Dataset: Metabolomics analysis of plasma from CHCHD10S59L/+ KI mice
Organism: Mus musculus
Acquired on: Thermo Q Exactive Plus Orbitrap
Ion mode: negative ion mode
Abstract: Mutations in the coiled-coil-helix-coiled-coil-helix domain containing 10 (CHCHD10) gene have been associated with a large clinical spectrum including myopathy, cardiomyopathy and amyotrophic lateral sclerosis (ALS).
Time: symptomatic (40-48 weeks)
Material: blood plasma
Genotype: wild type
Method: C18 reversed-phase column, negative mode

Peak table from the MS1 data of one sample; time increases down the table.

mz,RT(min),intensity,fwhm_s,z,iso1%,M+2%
294.120,0.88,4.1e5,2,-,-,-
203.017,0.88,3.2e5,2,-,-,-
271.948,0.88,2.8e5,2,-,-,-
357.933,0.88,2.8e5,2,-,-,-
185.056,0.88,2.5e5,3,-,-,-
285.096,0.88,2.4e5,3,-,-,-
230.947,0.88,2.3e5,3,-,-,-
379.915,0.88,1.9e5,1,-,-,-
360.958,0.88,1.8e5,2,-,-,-
90.932,0.88,1.7e5,4,-,-,-
289.945,0.88,9.9e5,2,-,-,-
323.979,0.88,9.5e5,4,-,-,-
254.927,0.88,5.2e5,2,-,-,-
248.919,0.88,4.5e5,2,-,-,-
250.021,0.88,3.5e5,2,-,-,-
311.927,0.88,3.2e5,2,-,-,-
484.965,0.88,2.5e5,1,-,-,-
295.953,0.88,2.3e5,2,-,-,-
261.979,0.88,2.2e5,2,-,-,-
296.992,0.88,2.2e5,2,-,-,-
286.875,0.88,2.2e5,2,-,-,-
391.967,0.88,2.1e5,6,-,-,-
338.888,0.88,1.9e5,2,-,-,-
437.939,0.88,1.6e5,1,-,-,-
312.094,0.89,9.2e5,3,-,-,-
315.094,0.89,8.2e5,3,-,-,-
267.963,0.89,8.1e5,2,-,-,-
424.032,0.89,7.2e5,2,-,-,-
232.944,0.89,5.7e5,1,-,-,-
270.901,0.89,5.3e5,2,-,-,-
255.072,0.89,4.1e5,4,-,-,-
274.105,0.89,4.0e5,2,-,-,-
175.047,0.89,3.7e5,2,-,-,-
345.021,0.89,3.5e5,2,-,-,-
409.905,0.89,3.4e5,1,-,-,-
360.995,0.89,2.6e5,1,-,-,-
354.862,0.89,2.5e5,2,-,-,-
170.056,0.89,2.5e5,2,-,-,-
393.930,0.89,2.3e5,1,-,-,-
470.009,0.89,2.3e5,1,-,-,-
312.995,0.89,2.2e5,2,-,-,-
190.965,0.89,2.1e5,1,-,-,-
547.964,0.89,1.8e5,2,-,-,-
531.990,0.89,1.8e5,2,-,-,-
327.901,0.89,1.8e5,2,-,-,-
500.939,0.89,1.8e5,1,-,-,-
75.007,0.89,1.1e6,8,-,-,-
118.926,0.89,9.9e5,4,-,-,-
427.922,0.89,9.9e5,1,-,-,-
300.890,0.89,8.4e5,1,-,-,-
223.046,0.89,8.1e5,2,-,-,-
284.916,0.89,8.0e5,1,-,-,-
163.024,0.89,7.7e5,2,-,-,-
132.922,0.89,7.5e5,2,-,-,-
68.994,0.89,7.3e5,4,-,-,-
412.966,0.89,7.3e5,1,-,-,-
241.892,0.89,7.0e5,1,-,-,-
282.919,0.89,6.8e5,2,-,-,-
354.073,0.89,6.1e5,2,-,-,-
235.926,0.89,5.9e5,2,-,-,-
103.002,0.89,4.6e5,1,-,-,-
255.014,0.89,4.2e5,1,-,-,-
371.948,0.89,4.1e5,2,-,-,-
402.878,0.89,4.0e5,2,-,-,-
175.024,0.89,3.9e5,2,-,-,-
207.931,0.89,3.7e5,3,-,-,-
61.987,0.89,3.5e5,2,-,-,-
439.086,0.89,3.0e5,2,-,-,-
425.082,0.89,2.9e5,2,-,-,-
234.901,0.89,2.9e5,2,-,-,-
162.040,0.89,2.7e5,3,-,-,-
243.966,0.89,2.6e5,2,-,-,-
231.062,0.89,2.3e5,1,-,-,-
418.852,0.89,2.1e5,1,-,-,-
100.925,0.89,2.0e5,2,-,-,-
254.989,0.89,2.0e5,2,-,-,-
167.996,0.89,1.8e5,1,-,-,-
403.897,0.89,1.6e5,1,-,-,-
380.896,0.90,9.7e5,1,-,-,-
113.925,0.90,7.9e5,2,-,-,-
387.923,0.90,5.8e5,2,-,-,-
434.865,0.90,5.8e5,1,-,-,-
450.839,0.90,5.4e5,1,-,-,-
472.821,0.90,5.3e5,1,-,-,-
176.056,0.90,4.9e5,1,-,-,-
324.094,0.90,4.8e5,2,-,-,-
209.066,0.90,4.2e5,2,-,-,-
197.895,0.90,3.9e5,1,-,-,-
209.030,0.90,3.7e5,2,-,-,-
236.887,0.90,3.4e5,2,-,-,-
368.836,0.90,3.4e5,1,-,-,-
456.847,0.90,3.3e5,1,-,-,-
349.967,0.90,3.3e5,1,-,-,-
380.006,0.90,3.3e5,1,-,-,-
152.001,0.90,3.2e5,2,-,-,-
488.795,0.90,3.0e5,1,-,-,-
182.012,0.90,2.8e5,1,-,-,-
224.978,0.90,2.7e5,1,-,-,-
149.008,0.90,2.5e5,1,-,-,-
258.039,0.90,2.2e5,1,-,-,-
